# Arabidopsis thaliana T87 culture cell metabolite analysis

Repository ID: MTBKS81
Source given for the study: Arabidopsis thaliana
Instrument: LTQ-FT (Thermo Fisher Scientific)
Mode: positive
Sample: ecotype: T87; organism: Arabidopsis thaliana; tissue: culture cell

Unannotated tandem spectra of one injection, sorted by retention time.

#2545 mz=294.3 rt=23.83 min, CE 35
strong (>30%): 249.1
medium (5-30%): 250.1

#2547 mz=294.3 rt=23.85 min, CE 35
strong (>30%): 249.1
medium (5-30%): 250.1

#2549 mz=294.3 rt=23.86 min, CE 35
strong (>30%): 249.0
medium (5-30%): 250.0

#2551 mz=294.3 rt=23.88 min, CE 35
strong (>30%): 249.0
medium (5-30%): 250.0

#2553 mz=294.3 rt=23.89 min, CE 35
strong (>30%): 249.1
medium (5-30%): 250.2

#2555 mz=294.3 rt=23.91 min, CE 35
strong (>30%): 249.1
medium (5-30%): 250.1

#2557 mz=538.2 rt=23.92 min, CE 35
strong (>30%): 341.1 502.8
medium (5-30%): 311.1 323.2 358.9
weak (<5%): 329.0

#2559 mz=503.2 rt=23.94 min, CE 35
strong (>30%): 311.1 323.2
medium (5-30%): 161.2 291.2 341.0
weak (<5%): 175.2 324.1 485.1

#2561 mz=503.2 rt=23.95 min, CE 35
strong (>30%): 311.1 323.1
medium (5-30%): 161.1 291.3 341.0
weak (<5%): 175.1 217.1

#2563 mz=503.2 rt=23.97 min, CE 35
strong (>30%): 311.1 323.2
medium (5-30%): 161.0 175.2 291.1 341.0

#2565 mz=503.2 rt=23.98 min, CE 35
strong (>30%): 311.1 323.2 340.9
medium (5-30%): 161.2 291.2
weak (<5%): 175.1 485.0

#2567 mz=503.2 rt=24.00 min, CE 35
strong (>30%): 311.1 323.2 341.0
medium (5-30%): 161.1 175.1 291.2 324.2

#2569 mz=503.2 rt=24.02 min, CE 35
strong (>30%): 311.1 323.2
medium (5-30%): 161.1 291.2 324.3 341.0
weak (<5%): 175.2 485.1

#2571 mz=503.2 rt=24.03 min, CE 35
strong (>30%): 311.1 323.2
medium (5-30%): 161.0 291.2 340.9
weak (<5%): 175.1 485.2

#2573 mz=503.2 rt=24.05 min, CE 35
strong (>30%): 311.1 323.1 341.0
medium (5-30%): 161.1 175.1 291.3
weak (<5%): 324.2

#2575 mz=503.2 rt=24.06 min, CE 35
strong (>30%): 311.2 323.2
medium (5-30%): 161.1 291.1 341.0
weak (<5%): 175.0 485.0

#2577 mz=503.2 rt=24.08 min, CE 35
strong (>30%): 311.1 323.2 340.9
medium (5-30%): 161.1 291.1
weak (<5%): 175.2

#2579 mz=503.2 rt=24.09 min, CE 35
strong (>30%): 311.1 323.2 341.0
medium (5-30%): 161.1 291.2
weak (<5%): 175.1 324.2 485.1

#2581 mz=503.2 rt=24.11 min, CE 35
strong (>30%): 311.1 323.1
medium (5-30%): 161.1 175.2 291.2 341.0

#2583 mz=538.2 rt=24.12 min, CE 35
strong (>30%): 502.9
medium (5-30%): 311.0 323.2 341.0 358.8

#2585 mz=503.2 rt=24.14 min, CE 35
strong (>30%): 311.1 323.2 341.0
medium (5-30%): 161.1 291.1 484.9
weak (<5%): 175.1 324.1

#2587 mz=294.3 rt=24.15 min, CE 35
strong (>30%): 249.1
medium (5-30%): 250.1

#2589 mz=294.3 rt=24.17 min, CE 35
strong (>30%): 249.1
medium (5-30%): 250.2

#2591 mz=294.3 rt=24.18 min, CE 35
strong (>30%): 249.0
medium (5-30%): 250.0

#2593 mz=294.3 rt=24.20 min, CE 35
strong (>30%): 249.0
medium (5-30%): 250.1

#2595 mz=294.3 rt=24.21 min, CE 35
strong (>30%): 249.1
medium (5-30%): 250.2

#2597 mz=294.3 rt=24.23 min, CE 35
strong (>30%): 249.1
medium (5-30%): 250.1

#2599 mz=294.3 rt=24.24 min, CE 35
strong (>30%): 249.0
medium (5-30%): 250.1

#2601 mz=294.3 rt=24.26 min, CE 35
strong (>30%): 249.1
medium (5-30%): 250.1

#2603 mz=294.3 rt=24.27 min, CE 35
strong (>30%): 249.0
medium (5-30%): 250.0

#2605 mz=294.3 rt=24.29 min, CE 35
strong (>30%): 249.0
medium (5-30%): 250.1

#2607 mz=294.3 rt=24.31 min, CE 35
strong (>30%): 249.0
medium (5-30%): 250.1

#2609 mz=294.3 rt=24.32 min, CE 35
strong (>30%): 249.1
medium (5-30%): 250.1

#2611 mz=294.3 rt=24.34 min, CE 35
strong (>30%): 249.1
medium (5-30%): 250.1

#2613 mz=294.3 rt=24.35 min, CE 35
strong (>30%): 249.0
medium (5-30%): 250.1

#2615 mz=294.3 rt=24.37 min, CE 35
strong (>30%): 249.1
medium (5-30%): 250.2

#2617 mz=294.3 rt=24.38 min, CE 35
strong (>30%): 249.0
medium (5-30%): 250.1

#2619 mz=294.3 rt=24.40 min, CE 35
strong (>30%): 249.1
medium (5-30%): 250.2

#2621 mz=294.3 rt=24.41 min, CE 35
strong (>30%): 249.0
medium (5-30%): 250.1

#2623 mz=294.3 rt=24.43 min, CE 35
strong (>30%): 249.0
medium (5-30%): 250.1

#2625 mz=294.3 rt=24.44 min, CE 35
strong (>30%): 249.1
medium (5-30%): 250.2

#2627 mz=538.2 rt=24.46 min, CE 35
strong (>30%): 311.1 502.9
medium (5-30%): 323.1 328.8 340.9 502.2

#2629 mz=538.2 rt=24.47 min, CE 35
strong (>30%): 311.1 341.0 503.0
medium (5-30%): 323.1 328.8 502.3

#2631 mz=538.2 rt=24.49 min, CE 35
strong (>30%): 311.1 502.8
medium (5-30%): 323.2 328.8 340.9

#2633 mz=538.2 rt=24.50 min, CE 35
strong (>30%): 311.1 502.8
medium (5-30%): 323.3 328.8 340.9

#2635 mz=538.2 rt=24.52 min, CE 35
strong (>30%): 311.1 502.8
medium (5-30%): 323.2 328.7 341.0 502.1

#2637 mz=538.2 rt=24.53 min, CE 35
strong (>30%): 311.1 502.8
medium (5-30%): 323.2 328.8 340.9

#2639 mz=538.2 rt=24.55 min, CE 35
strong (>30%): 311.1 502.9
medium (5-30%): 323.1 328.8 340.9

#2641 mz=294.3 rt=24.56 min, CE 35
strong (>30%): 249.1
medium (5-30%): 250.1

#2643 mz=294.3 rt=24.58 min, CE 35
strong (>30%): 249.0
medium (5-30%): 250.2

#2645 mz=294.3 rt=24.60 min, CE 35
strong (>30%): 249.1
medium (5-30%): 250.0
